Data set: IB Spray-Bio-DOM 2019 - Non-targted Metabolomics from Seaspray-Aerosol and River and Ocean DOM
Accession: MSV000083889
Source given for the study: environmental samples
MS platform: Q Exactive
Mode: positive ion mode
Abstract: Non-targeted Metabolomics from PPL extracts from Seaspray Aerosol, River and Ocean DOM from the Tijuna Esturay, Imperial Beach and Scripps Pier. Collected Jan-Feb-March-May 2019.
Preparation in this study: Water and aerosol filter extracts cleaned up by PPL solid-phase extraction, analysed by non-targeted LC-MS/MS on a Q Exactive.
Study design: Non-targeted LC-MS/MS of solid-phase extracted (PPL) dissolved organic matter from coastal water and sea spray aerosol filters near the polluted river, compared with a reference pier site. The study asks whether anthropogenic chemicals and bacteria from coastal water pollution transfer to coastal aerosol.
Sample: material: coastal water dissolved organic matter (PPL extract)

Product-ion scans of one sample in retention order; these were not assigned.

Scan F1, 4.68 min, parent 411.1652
95.0492: 53%, 109.0649: 51%
157.1013: 40%, 159.0806: 41%
171.1169: 43%, 173.0960: 55%
185.0962: 46%, 189.0910: 40%
201.0912: 46%, 213.0918: 46%
215.1069: 48%, 227.1074: 54%
229.1230: 49%, 241.1228: 54%
245.1168: 46%, 255.1022: 45%
255.1385: 41%, 259.1327: 47%
269.1177: 54%, 273.1129: 52%
283.1331: 61%, 287.1282: 79%
301.1079: 46%, 301.1438: 77%
311.1280: 44%, 315.1232: 55%
319.1184: 44%, 329.1391: 88%
333.1353: 50%, 347.1143: 58%
347.1500: 88%, 357.1335: 63%
365.1624: 56%, 375.1448: 100%
393.1584: 98%, 411.1682: 79%

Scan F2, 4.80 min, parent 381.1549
109.0649: 32%, 119.0856: 32%
135.0802: 32%, 145.1012: 38%
164.0706: 47%, 171.1168: 40%
173.0961: 36%, 182.0815: 32%
185.0965: 31%, 187.1117: 31%
199.1118: 38%, 201.0909: 34%
211.1125: 37%, 213.1273: 32%
215.1066: 46%, 229.1222: 54%
239.1073: 31%, 243.1011: 37%
243.1382: 39%, 253.1231: 33%
257.1176: 53%, 271.1333: 68%
275.1285: 44%, 285.1132: 34%
289.1441: 38%, 299.1284: 72%
303.1237: 48%, 317.1392: 90%
327.1229: 34%, 335.1504: 52%
345.1339: 73%, 345.1708: 36%
349.1388: 42%, 363.1459: 100%
363.1845: 37%, 381.1578: 94%

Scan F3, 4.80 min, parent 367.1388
109.0649: 35%, 145.1014: 35%
157.1015: 37%, 159.0806: 32%
171.1170: 41%, 173.0963: 43%
187.1118: 43%, 189.0910: 34%
199.1119: 33%, 201.0912: 40%
203.1064: 36%, 211.1123: 33%
213.1279: 33%, 215.1070: 61%
217.1223: 38%, 229.1223: 56%
243.1018: 50%, 243.1383: 43%
257.1176: 67%, 257.1538: 38%
259.1334: 38%, 261.1126: 44%
275.1284: 58%, 285.1127: 59%
285.1485: 54%, 289.1085: 42%
303.1236: 91%, 303.1597: 65%
307.1196: 34%, 313.1436: 40%
321.1341: 69%, 331.1177: 72%
331.1549: 55%, 335.1603: 35%
349.1297: 100%, 349.1679: 61%

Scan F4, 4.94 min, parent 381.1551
109.0649: 33%, 135.0805: 33%
145.1012: 32%, 157.1014: 31%
171.1168: 32%, 173.0960: 40%
187.1118: 34%, 189.0910: 30%
199.1122: 31%, 201.0911: 32%
203.1064: 34%, 211.1121: 33%
213.1276: 30%, 215.1069: 39%
225.1277: 34%, 229.1225: 50%
239.1078: 32%, 243.1012: 37%
243.1385: 40%, 253.1233: 34%
257.1178: 54%, 271.1332: 67%
275.1285: 36%, 285.1130: 34%
289.1441: 41%, 299.1282: 79%
299.1643: 36%, 303.1240: 45%
317.1393: 95%, 321.1357: 34%
335.1503: 57%, 345.1337: 76%
345.1709: 40%, 349.1393: 40%
363.1459: 100%, 381.1572: 84%

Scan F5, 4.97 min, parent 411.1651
95.0493: 50%, 109.0649: 54%
119.0856: 42%, 157.1012: 47%
159.0803: 42%, 163.0753: 42%
173.0961: 46%, 185.0959: 42%
187.1114: 44%, 189.0912: 42%
201.0910: 45%, 213.0923: 45%
215.1068: 52%, 227.1068: 49%
229.1225: 42%, 241.1226: 60%
245.1171: 43%, 255.1020: 45%
255.1385: 42%, 259.1332: 45%
269.1177: 59%, 273.1125: 49%
283.1333: 62%, 287.1281: 68%
301.1077: 43%, 301.1439: 77%
311.1279: 45%, 315.1233: 58%
329.1389: 97%, 333.1347: 66%
347.1493: 100%, 357.1331: 50%
365.1612: 55%, 375.1447: 94%
393.1564: 93%, 411.1623: 75%

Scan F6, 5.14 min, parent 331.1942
79.0545: 5%, 81.0701: 17%
93.0700: 12%, 95.0493: 9%
95.0857: 11%, 105.0700: 7%
107.0857: 12%, 109.0650: 7%
119.0857: 7%, 121.0649: 9%
121.1014: 7%, 123.0806: 5%
123.1169: 7%, 131.0857: 7%
133.1015: 5%, 135.0807: 10%
145.1012: 7%, 147.0807: 5%
149.0962: 5%, 157.1012: 6%
159.0805: 5%, 163.0754: 8%
171.1167: 5%, 173.1327: 11%
177.0913: 5%, 183.1166: 6%
189.0911: 6%, 197.0967: 5%
197.1328: 7%, 211.1128: 5%
225.1287: 6%, 267.1388: 7%
271.1345: 6%, 285.1497: 10%
313.1458: 10%, 331.1965: 100%

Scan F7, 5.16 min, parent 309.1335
107.0857: 26%, 109.0649: 26%
119.0857: 30%, 124.0759: 36%
131.0857: 27%, 133.1013: 31%
145.1013: 30%, 147.0806: 26%
157.1013: 38%, 159.1170: 38%
161.0963: 39%, 163.0756: 24%
171.1170: 36%, 173.0963: 25%
173.1331: 25%, 175.0758: 25%
175.1120: 40%, 185.0965: 29%
187.1118: 27%, 189.0911: 39%
189.1276: 27%, 199.1121: 34%
203.1067: 60%, 217.0865: 25%
217.1227: 61%, 227.1074: 31%
231.1006: 41%, 245.1178: 74%
245.1541: 32%, 249.1110: 36%
263.1284: 65%, 273.1131: 41%
273.1491: 33%, 291.1256: 84%
291.1613: 36%, 309.1354: 100%

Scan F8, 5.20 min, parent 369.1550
95.0492: 37%, 109.0649: 40%
119.0856: 41%, 123.0805: 43%
135.0807: 36%, 147.0807: 40%
157.1011: 37%, 159.0805: 39%
159.1170: 37%, 161.0963: 45%
165.0911: 38%, 171.1168: 38%
173.0961: 40%, 175.1120: 37%
177.0913: 40%, 189.0912: 42%
199.1121: 36%, 201.0910: 37%
203.1067: 45%, 217.1227: 54%
227.1070: 42%, 231.1021: 51%
241.1227: 47%, 245.1177: 67%
259.1332: 70%, 263.1284: 37%
273.1126: 51%, 277.1441: 40%
287.1282: 86%, 291.1232: 47%
305.1389: 100%, 315.1230: 36%
323.1495: 50%, 333.1335: 87%
351.1451: 91%, 369.1573: 60%

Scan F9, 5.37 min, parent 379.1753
109.0649: 28%, 157.1013: 30%
159.0807: 27%, 171.1170: 30%
173.0963: 29%, 187.1118: 27%
199.1112: 27%, 203.1067: 26%
213.0912: 26%, 213.1273: 30%
215.1072: 27%, 227.1068: 35%
229.1222: 27%, 241.1226: 37%
255.1020: 26%, 255.1382: 39%
269.1178: 29%, 269.1538: 39%
273.1130: 28%, 273.1489: 29%
287.1285: 34%, 287.1644: 28%
297.1127: 27%, 297.1490: 54%
301.1085: 27%, 301.1440: 36%
315.1235: 50%, 315.1597: 74%
325.1437: 26%, 333.1337: 51%
333.1709: 40%, 343.1175: 30%
343.1547: 58%, 361.1280: 52%
361.1663: 83%, 379.1776: 100%

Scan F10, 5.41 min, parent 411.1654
95.0491: 45%, 107.0857: 43%
109.0648: 50%, 119.0855: 42%
121.0649: 42%, 123.0804: 49%
135.0804: 48%, 157.1014: 47%
161.0961: 48%, 173.0960: 56%
185.0963: 43%, 189.0909: 47%
199.1121: 48%, 201.0915: 42%
215.1073: 44%, 217.1219: 42%
227.1072: 51%, 241.1228: 52%
245.1170: 47%, 255.1387: 47%
259.1335: 54%, 269.1174: 54%
273.1125: 50%, 283.1331: 66%
287.1282: 52%, 301.1438: 76%
315.1230: 62%, 329.1384: 86%
329.1753: 43%, 333.1339: 61%
347.1492: 100%, 357.1330: 45%
365.1605: 54%, 375.1446: 78%
393.1524: 93%, 411.1623: 86%

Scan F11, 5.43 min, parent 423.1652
83.0493: 49%, 93.0700: 45%
95.0492: 51%, 105.0700: 44%
107.0856: 54%, 109.0650: 55%
119.0855: 55%, 135.0806: 44%
157.1013: 42%, 159.0805: 49%
161.0961: 44%, 163.0755: 41%
173.0960: 44%, 175.0756: 41%
201.0912: 45%, 211.1124: 51%
227.1076: 48%, 229.1221: 49%
241.1230: 41%, 253.1236: 48%
255.1383: 42%, 257.1169: 47%
271.1332: 47%, 281.1174: 45%
299.1283: 61%, 313.1439: 74%
317.1385: 41%, 327.1234: 45%
341.1389: 72%, 345.1341: 55%
359.1496: 100%, 377.1613: 57%
387.1438: 72%, 387.1826: 50%
405.1496: 94%, 405.2051: 46%

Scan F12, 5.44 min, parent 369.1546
95.0492: 42%, 107.0855: 38%
109.0649: 45%, 119.0855: 44%
135.0804: 42%, 145.1012: 41%
157.1011: 45%, 159.1167: 38%
161.0961: 42%, 171.1167: 42%
173.0961: 47%, 175.1118: 37%
177.0911: 38%, 185.0963: 37%
187.1117: 45%, 189.0909: 46%
199.1121: 42%, 203.1069: 49%
213.1270: 41%, 217.1223: 49%
227.1071: 46%, 231.1019: 52%
231.1381: 43%, 241.1229: 44%
245.1173: 64%, 259.1329: 78%
263.1268: 37%, 273.1126: 53%
277.1439: 39%, 287.1281: 69%
291.1231: 59%, 305.1389: 100%
323.1500: 50%, 333.1332: 85%
333.1701: 41%, 351.1447: 94%

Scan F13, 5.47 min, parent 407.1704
81.0701: 25%, 84.0809: 23%
93.0699: 29%, 107.0856: 26%
109.0649: 27%, 119.0857: 25%
135.0804: 24%, 145.1012: 22%
147.0804: 24%, 157.1013: 26%
171.1169: 25%, 173.0960: 27%
183.1165: 23%, 185.0959: 23%
195.1170: 22%, 199.1119: 25%
213.1278: 24%, 227.1076: 24%
227.1429: 23%, 237.1283: 23%
241.1228: 25%, 255.1383: 30%
269.1175: 23%, 269.1538: 23%
283.1331: 38%, 297.1486: 36%
301.1439: 29%, 315.1235: 23%
315.1594: 33%, 325.1436: 37%
329.1389: 39%, 343.1542: 62%
361.1657: 40%, 371.1490: 56%
389.1591: 73%, 407.1696: 100%

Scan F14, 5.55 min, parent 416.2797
81.0701: 2%, 105.0701: 2%
107.0857: 2%, 109.0650: 2%
109.1012: 2%, 111.0442: 2%
119.0856: 2%, 135.0807: 2%
137.0598: 2%, 138.1279: 4%
155.0705: 5%, 157.1013: 2%
162.1277: 3%, 167.0703: 2%
176.1431: 2%, 177.1513: 4%
178.1592: 3%, 188.1435: 4%
190.1591: 19%, 218.1908: 2%
245.1010: 4%, 259.1334: 2%
274.2167: 20%, 303.1229: 2%
317.1380: 2%, 321.1333: 2%
335.1490: 3%, 349.1283: 2%
353.1597: 3%, 363.1436: 3%
367.1391: 2%, 380.2588: 5%
381.1542: 4%, 398.2696: 36%
399.1658: 2%, 416.2823: 100%

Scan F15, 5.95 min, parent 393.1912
107.0856: 35%, 109.0648: 44%
119.0855: 35%, 145.1013: 44%
157.1013: 42%, 159.0805: 35%
171.1169: 41%, 173.0961: 42%
183.1168: 39%, 187.1116: 35%
199.1120: 42%, 215.1072: 38%
227.1075: 42%, 229.1222: 39%
241.1228: 53%, 255.1385: 51%
259.1326: 36%, 269.1180: 36%
269.1541: 48%, 283.1332: 46%
283.1693: 36%, 287.1291: 40%
297.1490: 36%, 301.1440: 54%
311.1279: 39%, 311.1644: 59%
315.1237: 40%, 315.1600: 41%
329.1388: 70%, 329.1756: 69%
347.1495: 63%, 357.1330: 44%
357.1705: 69%, 375.1438: 79%
375.1820: 84%, 393.1935: 100%

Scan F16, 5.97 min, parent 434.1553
136.1121: 2%, 138.1278: 100%
306.2430: 12%, 402.2668: 1%
434.1554: 97%

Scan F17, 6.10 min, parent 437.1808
83.0493: 24%, 93.0699: 25%
95.0492: 30%, 97.0649: 26%
105.0699: 23%, 107.0857: 29%
109.0650: 32%, 119.0856: 30%
123.0805: 25%, 133.1012: 26%
135.0806: 26%, 145.1012: 24%
157.1014: 25%, 161.0963: 25%
187.1113: 28%, 215.1070: 25%
225.1281: 26%, 227.1072: 26%
253.1235: 24%, 257.1178: 24%
267.1374: 31%, 285.1478: 23%
295.1319: 24%, 299.1274: 24%
313.1423: 31%, 327.1580: 32%
341.1374: 25%, 355.1528: 35%
355.1908: 28%, 359.1480: 31%
373.1635: 43%, 391.1765: 24%
401.1499: 26%, 401.1957: 26%
419.1655: 48%, 437.1777: 100%

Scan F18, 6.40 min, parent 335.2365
105.0699: 33%, 107.0856: 36%
109.0648: 32%, 115.0866: 70%
119.0856: 38%, 133.1012: 33%
142.1591: 100%, 145.1012: 41%
157.1013: 46%, 159.1168: 42%
161.0962: 35%, 171.1168: 40%
173.0962: 41%, 183.1168: 39%
185.1326: 36%, 186.1236: 33%
187.1117: 39%, 201.1271: 35%
211.1121: 37%, 215.1070: 41%
215.1425: 32%, 225.1277: 36%
229.1223: 58%, 243.1381: 62%
257.1176: 43%, 257.1541: 34%
271.1334: 77%, 271.1694: 68%
275.1283: 43%, 289.1439: 75%
289.1799: 39%, 299.1283: 45%
299.1644: 63%, 317.1389: 93%
317.1748: 97%, 335.2348: 77%

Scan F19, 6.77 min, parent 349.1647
81.0700: 39%, 86.0965: 31%
93.0699: 34%, 107.0856: 26%
119.0856: 27%, 133.1013: 25%
135.0804: 24%, 145.1012: 27%
150.0550: 45%, 153.0909: 27%
157.1014: 30%, 159.1168: 23%
161.0961: 27%, 171.1167: 30%
173.0962: 23%, 177.0910: 42%
183.1167: 22%, 187.1118: 24%
197.1326: 23%, 201.1277: 23%
211.1125: 24%, 225.1281: 26%
229.1224: 34%, 243.1378: 37%
257.1539: 36%, 271.1332: 34%
271.1693: 22%, 285.1489: 48%
285.1848: 32%, 289.1439: 27%
303.1593: 50%, 313.1437: 36%
313.1801: 42%, 331.1541: 69%
331.1909: 64%, 349.1643: 100%

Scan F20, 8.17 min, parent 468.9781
117.0700: 1%, 131.0491: 1%
134.0362: 1%, 145.0649: 1%
146.0726: 2%, 168.0054: 2%
169.0133: 15%, 174.0676: 32%
175.0754: 10%, 186.0159: 4%
208.0368: 1%, 209.0444: 1%
296.0677: 1%, 300.9724: 2%
324.0627: 1%, 325.0724: 1%
326.9519: 2%, 327.0498: 1%
341.0654: 1%, 342.0736: 1%
468.9783: 100%

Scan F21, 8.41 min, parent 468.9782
93.0700: 1%, 95.0491: 1%
95.0856: 1%, 105.0699: 1%
107.0859: 1%, 109.0650: 1%
109.1013: 1%, 117.0701: 1%
119.0856: 1%, 121.1014: 1%
123.0208: 1%, 123.0804: 1%
131.0490: 1%, 133.1013: 1%
134.0362: 1%, 145.0648: 1%
145.1012: 1%, 146.0725: 1%
161.0961: 1%, 168.0054: 1%
169.0133: 14%, 174.0676: 27%
175.0754: 9%, 185.0136: 1%
186.0159: 4%, 208.0364: 1%
209.0444: 1%, 233.0449: 1%
247.0054: 1%, 300.9719: 1%
324.0631: 1%, 326.9512: 2%
327.0508: 1%, 341.0651: 1%
342.0730: 1%, 468.9781: 100%

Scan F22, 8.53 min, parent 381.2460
79.0545: 10%, 81.0701: 22%
83.0492: 8%, 91.0543: 8%
93.0700: 23%, 95.0857: 17%
97.0649: 10%, 105.0700: 16%
107.0856: 15%, 109.0650: 13%
109.1013: 13%, 119.0857: 15%
121.0651: 10%, 121.1013: 18%
123.0805: 12%, 131.0856: 10%
133.1012: 14%, 135.0805: 11%
143.0856: 8%, 145.1012: 10%
147.0806: 10%, 147.1168: 9%
149.0962: 8%, 151.0755: 8%
157.1011: 11%, 159.1170: 14%
161.0959: 11%, 161.1327: 8%
171.1167: 12%, 173.0959: 9%
175.1120: 9%, 177.1275: 16%
187.1486: 8%, 189.1271: 8%
303.1602: 8%, 381.2474: 100%

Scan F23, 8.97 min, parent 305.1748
81.0700: 33%, 93.0699: 34%
95.0856: 36%, 105.0699: 32%
107.0856: 45%, 109.0648: 65%
109.1013: 35%, 119.0855: 41%
121.1012: 39%, 123.0805: 31%
131.0857: 30%, 133.1012: 42%
135.0805: 36%, 145.1014: 47%
157.1013: 45%, 159.1169: 53%
161.0963: 44%, 163.0754: 47%
171.1169: 47%, 173.1324: 37%
175.1122: 30%, 185.1327: 44%
187.1117: 32%, 189.1277: 31%
199.1480: 31%, 201.1274: 31%
213.1276: 32%, 227.1434: 42%
231.1389: 31%, 241.1590: 37%
245.1174: 33%, 245.1536: 56%
259.1695: 81%, 269.1538: 37%
287.1644: 100%, 287.2002: 45%

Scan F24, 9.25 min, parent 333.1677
81.0701: 2%, 91.0543: 7%
93.0699: 3%, 95.0855: 3%
105.0699: 3%, 107.0855: 4%
109.0649: 3%, 109.1013: 4%
119.0855: 4%, 121.1012: 4%
133.1012: 3%, 135.0804: 2%
145.1012: 4%, 147.1168: 2%
157.1013: 3%, 159.1167: 4%
161.0962: 3%, 163.1119: 2%
171.1171: 3%, 173.1325: 3%
185.1326: 3%, 213.1271: 3%
227.1433: 2%, 255.1389: 3%
255.1745: 3%, 269.1900: 3%
273.1491: 2%, 273.1853: 3%
277.1052: 3%, 287.1647: 3%
287.2010: 5%, 297.1854: 4%
301.1439: 2%, 315.1591: 3%
315.1960: 8%, 333.1680: 100%

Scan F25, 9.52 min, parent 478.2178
112.1121: 100%, 238.2166: 4%
332.2950: 2%, 350.3057: 21%
478.2173: 16%

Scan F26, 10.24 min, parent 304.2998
85.1013: 3%, 91.0543: 56%
105.0700: 1%, 119.0856: 1%
134.0964: 2%, 136.1122: 48%
156.1749: 1%, 212.2374: 13%
263.1984: 1%, 268.2998: 2%
304.3018: 100%

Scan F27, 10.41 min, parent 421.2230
120.9660: 2%, 141.0884: 6%
146.9816: 100%, 188.0079: 1%
203.0441: 18%, 221.0549: 34%
241.1767: 1%, 321.1436: 72%
341.2661: 40%

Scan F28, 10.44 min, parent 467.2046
81.0702: 2%, 83.0859: 1%
93.0701: 1%, 95.0857: 2%
97.0650: 1%, 105.0701: 1%
107.0855: 1%, 109.1013: 2%
116.9925: 1%, 119.0852: 1%
121.1014: 1%, 123.0803: 1%
123.1170: 1%, 131.0856: 1%
133.1014: 1%, 135.0804: 1%
135.1173: 1%, 147.1167: 1%
155.0101: 1%, 157.1013: 1%
161.0968: 1%, 198.9649: 46%
199.0732: 1%, 210.1853: 9%
224.9448: 1%, 227.2114: 1%
242.9548: 19%, 299.1630: 1%
311.0901: 26%, 313.2744: 2%
337.0689: 1%, 355.0802: 38%
385.2927: 15%, 387.2987: 9%
449.2685: 1%, 467.2048: 100%

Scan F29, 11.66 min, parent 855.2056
91.0575: 88%, 92.0564: 12%
93.0544: 16%, 114.0735: 13%
167.0555: 25%, 169.0519: 9%
223.0640: 11%, 224.0651: 10%
225.0428: 12%, 225.0605: 10%
227.0404: 10%, 285.0088: 23%
286.0092: 20%, 287.0075: 34%
288.0079: 13%, 299.0610: 23%
300.0618: 25%, 301.0591: 39%
302.0602: 19%, 303.0578: 9%
355.0710: 22%, 356.0709: 28%
357.0683: 59%, 358.0688: 46%
359.0285: 13%, 359.0681: 22%
360.0290: 14%, 361.0267: 30%
362.0270: 21%, 363.0234: 10%
372.1025: 8%, 373.1025: 12%
374.1030: 10%, 431.0858: 9%
432.0895: 10%, 855.2063: 100%

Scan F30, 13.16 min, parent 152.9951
78.9990: 1%, 79.9967: 8%
88.0044: 18%, 88.9525: 16%
89.0021: 100%, 91.0090: 2%
97.0096: 6%, 98.0074: 39%
100.0144: 26%, 101.0112: 11%
106.9631: 3%, 107.0125: 1%
107.0857: 2%, 109.0197: 3%
110.0168: 1%, 111.0203: 9%
111.0803: 1%, 111.9684: 75%
112.0180: 60%, 113.9639: 2%
115.9641: 5%, 117.9596: 25%
118.9675: 5%, 121.0232: 2%
129.9790: 33%, 130.0164: 1%
133.9747: 4%, 135.9702: 16%
138.9802: 2%, 140.9755: 10%
141.9839: 1%, 152.9950: 9%
